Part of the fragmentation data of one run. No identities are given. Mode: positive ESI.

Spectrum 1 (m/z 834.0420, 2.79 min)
strong (>30%): 503.268 503.768 668.406 668.908 834.044
medium (5-30%): 195.034 669.421 743.344 744.327 817.378 818.369
weak (<5%): 637.736 817.352

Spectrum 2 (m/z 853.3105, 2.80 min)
strong (>30%): 659.284 853.315
medium (5-30%): 217.018 522.886
weak (<5%): 357.746 687.879

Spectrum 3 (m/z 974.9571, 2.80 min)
strong (>30%): 637.305 643.312 974.957
medium (5-30%): 337.286 338.297 644.322 644.483 659.269 659.320 809.539
weak (<5%): 337.300 659.300 661.340 668.403

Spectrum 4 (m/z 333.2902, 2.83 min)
strong (>30%): 315.277
medium (5-30%): 57.072 95.089 240.239 241.243 313.272 333.288
weak (<5%): 57.078 71.087 84.094 110.110 239.231 241.277 259.255

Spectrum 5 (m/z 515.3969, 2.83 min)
strong (>30%): 295.196 350.257 515.393
medium (5-30%): 223.045 231.146 313.276 321.209 369.239 387.238 455.229 455.281
weak (<5%): 81.073 131.001 184.983 185.114 435.265 455.249

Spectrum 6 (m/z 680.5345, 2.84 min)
strong (>30%): 313.273 314.277 315.280 331.285 332.288 333.291 349.313 350.258 350.317 515.394
medium (5-30%): 239.240 240.240 348.311 387.243 680.536
weak (<5%): 231.146 241.245

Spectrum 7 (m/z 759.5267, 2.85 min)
strong (>30%): 295.194 429.253 699.506 759.527
medium (5-30%): 313.204 369.231 387.243 607.458 625.468

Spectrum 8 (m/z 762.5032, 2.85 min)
strong (>30%): 432.225 762.500
medium (5-30%): 295.195 369.234 700.508 702.515
weak (<5%): 184.074 296.193 313.206 388.247 429.251 430.250 431.266 577.498 607.451 608.465 699.511 701.517

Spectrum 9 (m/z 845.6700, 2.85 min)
strong (>30%): 350.257 515.397 721.487
medium (5-30%): 515.267 515.899 647.457 660.594 680.536 680.572 681.028 767.449 783.521 845.681
weak (<5%): 231.147 513.745 785.490 785.533

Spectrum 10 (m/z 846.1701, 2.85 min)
strong (>30%): 350.260 350.758 515.396 515.898 681.042
medium (5-30%): 295.188 661.603 661.630 680.525 722.483 784.466
weak (<5%): 516.200 516.282 774.456

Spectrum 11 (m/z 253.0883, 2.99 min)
strong (>30%): 59.063 116.969 195.036
medium (5-30%): 134.980 253.090

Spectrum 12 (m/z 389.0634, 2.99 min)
strong (>30%): 195.037
medium (5-30%): 116.969 371.055 389.065
weak (<5%): 134.979

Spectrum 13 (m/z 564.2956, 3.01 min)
strong (>30%): 443.224 504.276 564.294
medium (5-30%): 161.962 461.235

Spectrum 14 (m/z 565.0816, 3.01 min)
strong (>30%): 195.038 371.056
medium (5-30%): 310.998 329.008 444.230 462.240 504.277 505.276 565.082
weak (<5%): 116.970 268.949 443.222 461.227 466.329

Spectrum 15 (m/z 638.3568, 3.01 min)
strong (>30%): 638.358
medium (5-30%): 100.113 539.258 582.251
weak (<5%): 55.059 55.067 83.087 101.117 107.048 159.078 231.079 253.088 253.126 466.336 483.201 523.490 526.186 621.298 621.323

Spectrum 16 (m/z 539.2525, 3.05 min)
strong (>30%): 159.081 184.075 477.244 521.380 539.255
medium (5-30%): 104.108 105.121 107.052 175.011 185.076 195.038 294.324 355.318 356.323 373.098 375.007 398.356 466.338 479.255 483.202
weak (<5%): 184.097 185.090

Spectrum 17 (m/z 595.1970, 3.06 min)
strong (>30%): 59.063 595.202
medium (5-30%): 195.036 379.283 401.193 401.223 449.252 510.280 510.301 533.280
weak (<5%): 239.006 256.961 457.354 475.196 488.062 515.380

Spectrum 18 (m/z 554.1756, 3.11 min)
strong (>30%): 355.069 371.101
medium (5-30%): 207.032 223.063 266.999 281.051 297.081 537.148 554.174
weak (<5%): 341.018 519.137

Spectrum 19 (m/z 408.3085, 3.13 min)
strong (>30%): 221.176 250.177 266.173 408.311
medium (5-30%): 81.020 94.026 164.104 178.118 206.153 220.169 222.183 362.303 406.294
weak (<5%): 149.026 150.089 192.137 195.123 236.161 248.162 249.168 391.283 391.350

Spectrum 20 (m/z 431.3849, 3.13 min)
strong (>30%): 195.036 237.083 431.386
medium (5-30%): 116.967 134.979 228.194 312.301 321.211
weak (<5%): 244.247

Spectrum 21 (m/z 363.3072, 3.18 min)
strong (>30%): 363.308
medium (5-30%): 254.254 328.293 346.306
weak (<5%): 57.073 96.089 99.066 149.022 195.030 195.051 253.252 272.268 286.224 289.272 327.302 345.297

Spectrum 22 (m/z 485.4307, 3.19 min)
strong (>30%): 100.113 485.432
medium (5-30%): 323.229 324.229 384.246 425.246
weak (<5%): 55.056 83.087 195.033 244.188 342.233 365.256 383.250

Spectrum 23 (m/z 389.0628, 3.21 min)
strong (>30%): 195.036
medium (5-30%): 116.968 371.055 389.067
weak (<5%): 134.979

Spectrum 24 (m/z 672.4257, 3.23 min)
strong (>30%): 672.427
medium (5-30%): 161.132 195.037 263.141 329.237 411.175 459.295 475.013 518.969 518.998 547.020 547.051 559.059 573.307 573.336 577.066 595.081 607.122 637.158 655.469
weak (<5%): 502.974 654.394

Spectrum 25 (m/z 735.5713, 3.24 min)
strong (>30%): 379.282 735.570
medium (5-30%): 184.071 185.079 328.293 355.284 356.282 390.968 391.322 450.986 541.350 615.218 633.240 673.534 675.505 675.540
weak (<5%): 116.968 363.334 391.283

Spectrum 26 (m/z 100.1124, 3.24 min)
strong (>30%): 55.058 83.088 100.115
weak (<5%): 53.043

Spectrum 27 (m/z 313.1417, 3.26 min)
strong (>30%): 91.055 149.022 313.146
medium (5-30%): 65.040 205.084 205.093 239.081 295.098 295.237 296.232

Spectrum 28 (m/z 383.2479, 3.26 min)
strong (>30%): 323.226
medium (5-30%): 324.236 341.233 383.253

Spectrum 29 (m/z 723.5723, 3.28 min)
strong (>30%): 367.282 379.282
medium (5-30%): 723.567
weak (<5%): 351.320

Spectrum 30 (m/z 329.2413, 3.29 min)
strong (>30%): 329.244
medium (5-30%): 62.063 312.299
weak (<5%): 57.074 85.100 96.090 135.049 176.992 195.052 311.316 312.223 312.326

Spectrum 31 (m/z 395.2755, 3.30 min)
strong (>30%): 395.277
medium (5-30%): 195.036 201.043
weak (<5%): 100.119 140.986 196.128 201.105 219.052 233.987 294.013

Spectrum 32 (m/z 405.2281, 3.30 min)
strong (>30%): 195.036 345.216 405.232
medium (5-30%): 116.972 195.072 313.262 370.287 388.210 388.315
weak (<5%): 59.064 95.086 116.964 181.159 211.064 258.252 323.226 327.301 352.257 364.251

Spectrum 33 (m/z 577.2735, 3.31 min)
strong (>30%): 232.983 517.253
medium (5-30%): 250.992 293.003 577.278
weak (<5%): 367.276 503.243 535.250

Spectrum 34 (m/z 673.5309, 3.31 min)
strong (>30%): 329.244 673.532
medium (5-30%): 329.327 367.284 389.264
weak (<5%): 315.227 329.157

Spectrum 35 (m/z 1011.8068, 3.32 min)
strong (>30%): 667.516 1011.811
medium (5-30%): 309.211 727.537 951.791

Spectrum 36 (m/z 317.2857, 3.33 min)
strong (>30%): 196.919 256.959 317.283
medium (5-30%): 81.068 135.122 205.142 256.982 256.997
weak (<5%): 59.062

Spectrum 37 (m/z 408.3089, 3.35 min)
strong (>30%): 221.175 250.178 266.173 408.310
medium (5-30%): 81.020 94.027 136.074 149.024 150.092 164.103 178.118 192.138 206.153 220.168 248.160 309.045 362.304 391.278 391.347
weak (<5%): 59.063 137.082 222.183

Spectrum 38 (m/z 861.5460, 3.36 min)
strong (>30%): 517.262 577.273 676.635 861.539
medium (5-30%): 503.230 503.252 577.303 676.652 765.486 801.454

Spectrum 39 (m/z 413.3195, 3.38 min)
strong (>30%): 232.983 293.004 413.321
medium (5-30%): 83.090 100.112 146.874 251.000 311.011 353.023 353.051
weak (<5%): 101.119 224.991 293.175 294.275 319.263 336.297

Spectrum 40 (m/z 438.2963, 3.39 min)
strong (>30%): 169.028 239.148 421.269 421.346 438.298
medium (5-30%): 59.064 89.060 112.999 133.085 149.020 155.125 232.978 266.281 420.313 421.328
weak (<5%): 172.146 195.037

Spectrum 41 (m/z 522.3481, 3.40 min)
strong (>30%): 195.035
medium (5-30%): 184.076
weak (<5%): 116.961 116.971

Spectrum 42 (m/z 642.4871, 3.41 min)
strong (>30%): 413.319 525.372 642.489
medium (5-30%): 261.137 336.292 525.405 543.377
weak (<5%): 149.074 294.280 455.324 527.382 582.352 625.350

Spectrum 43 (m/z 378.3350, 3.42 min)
strong (>30%): 279.094 378.333
medium (5-30%): 100.112 201.047 255.973 256.966 257.971 297.015 361.101 361.325
weak (<5%): 83.089 151.090 216.903 361.298 361.343

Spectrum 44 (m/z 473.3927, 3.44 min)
strong (>30%): 88.077 116.971 195.037 237.083 279.094 353.235 473.399
medium (5-30%): 59.062 134.978 201.044 372.041 413.252 456.350

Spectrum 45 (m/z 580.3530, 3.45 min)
strong (>30%): 195.037
medium (5-30%): 116.970 184.074 580.350

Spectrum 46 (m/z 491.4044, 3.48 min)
strong (>30%): 59.062 431.252 474.362 491.406
medium (5-30%): 100.110 126.022 195.035 371.064 432.278
weak (<5%): 55.059 310.886 372.248 430.996 431.273

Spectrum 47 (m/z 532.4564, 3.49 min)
strong (>30%): 100.113 369.336 489.291
medium (5-30%): 85.031 119.088 120.091 133.083 144.101 412.188 435.374 452.385 471.288 472.303 473.258 515.350
weak (<5%): 83.089 135.114 195.033 341.297 514.392

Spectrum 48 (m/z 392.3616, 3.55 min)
strong (>30%): 59.062 149.024 150.026
medium (5-30%): 59.075 113.061 167.036 280.164 357.340 375.344 392.361
weak (<5%): 65.041 98.978 113.132 256.259

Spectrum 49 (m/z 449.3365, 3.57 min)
strong (>30%): 59.063 195.036 342.307 414.331 432.339 449.338
medium (5-30%): 116.968 129.053 254.085 254.999 268.276 330.936 341.306 368.333 372.981 388.956 388.979 396.329 414.391 431.035
weak (<5%): 85.032 170.912

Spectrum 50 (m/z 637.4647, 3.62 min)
strong (>30%): 637.466
medium (5-30%): 133.086 581.242 581.270 628.951
weak (<5%): 89.063 279.083 279.112 279.163 327.074 494.304 496.426 502.814 503.259 515.242 525.193 526.027 557.273 577.247 579.418 619.410 628.980

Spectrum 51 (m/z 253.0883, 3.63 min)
strong (>30%): 59.063 116.969 195.036
medium (5-30%): 253.087
weak (<5%): 114.953 134.979

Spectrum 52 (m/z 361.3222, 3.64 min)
strong (>30%): 343.308
medium (5-30%): 57.079 59.060 98.108 106.035 116.967 163.077 163.094 164.079 195.034 240.986 269.262 269.287 287.281 301.068 301.127 343.014 343.336 344.318 344.334
weak (<5%): 91.066 344.350

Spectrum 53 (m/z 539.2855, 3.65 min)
strong (>30%): 479.264
medium (5-30%): 213.011 405.231 539.286
weak (<5%): 381.292 381.315

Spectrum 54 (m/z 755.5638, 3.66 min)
strong (>30%): 323.225 397.274 480.280 663.525 755.569
medium (5-30%): 341.240 341.305 359.314 415.270 462.273 462.283 489.312 498.289 681.526 681.549 738.514 738.539
weak (<5%): 267.264 267.282 379.222 498.310 738.575

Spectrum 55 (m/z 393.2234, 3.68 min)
strong (>30%): 149.024 150.025 393.218
medium (5-30%): 71.088 113.056 115.080 117.087 151.027 167.034 168.035 195.040 272.945 280.172
weak (<5%): 113.134

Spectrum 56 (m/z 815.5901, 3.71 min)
strong (>30%): 457.283 755.568 815.588
medium (5-30%): 323.226 397.260 415.273 663.522 681.531
weak (<5%): 341.236

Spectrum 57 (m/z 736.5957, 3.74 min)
strong (>30%): 342.308 360.319 378.289 557.442
medium (5-30%): 267.267 268.272 323.226 341.305 343.310 359.315 361.321 376.342 377.345 378.348 557.943 736.595
weak (<5%): 245.160 378.792 415.273

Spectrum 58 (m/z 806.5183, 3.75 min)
strong (>30%): 448.214 806.522
medium (5-30%): 181.954 338.199 341.307 696.504 770.542
weak (<5%): 412.247 413.318 678.493 691.649 752.511 752.541 789.533

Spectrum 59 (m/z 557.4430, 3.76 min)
strong (>30%): 378.289 557.443
medium (5-30%): 223.049 245.159 323.226 415.273
weak (<5%): 341.304

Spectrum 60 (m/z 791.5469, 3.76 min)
strong (>30%): 755.566 791.544
medium (5-30%): 323.225 397.261 415.272 433.237 663.519 681.532
weak (<5%): 341.234 489.308 606.548

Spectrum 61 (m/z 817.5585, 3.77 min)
strong (>30%): 323.225 457.282 458.284 459.288 755.566 757.572
medium (5-30%): 324.228 325.232 397.262 398.265 399.269 415.270 576.415 576.919 663.518 665.530 681.527 683.544 756.563
weak (<5%): 184.073 341.233 416.282

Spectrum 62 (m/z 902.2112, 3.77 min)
strong (>30%): 690.564 723.070
medium (5-30%): 323.227 397.264 663.523 681.542 723.566 755.570 902.217
weak (<5%): 415.276 543.925

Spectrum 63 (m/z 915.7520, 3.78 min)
strong (>30%): 378.289 557.442
medium (5-30%): 736.596

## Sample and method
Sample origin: Mus musculus
Material: sciatic nerve
Genotype: wild type
Time: 36 weeks of age
Method: QTOF positive mode
Treatment: control diet
Strain: BL6 (C57BL/6J)
Project: Metabolomics Workbench ST000780 - GNPS - High fat diet and sciatic nerves functions
Tags: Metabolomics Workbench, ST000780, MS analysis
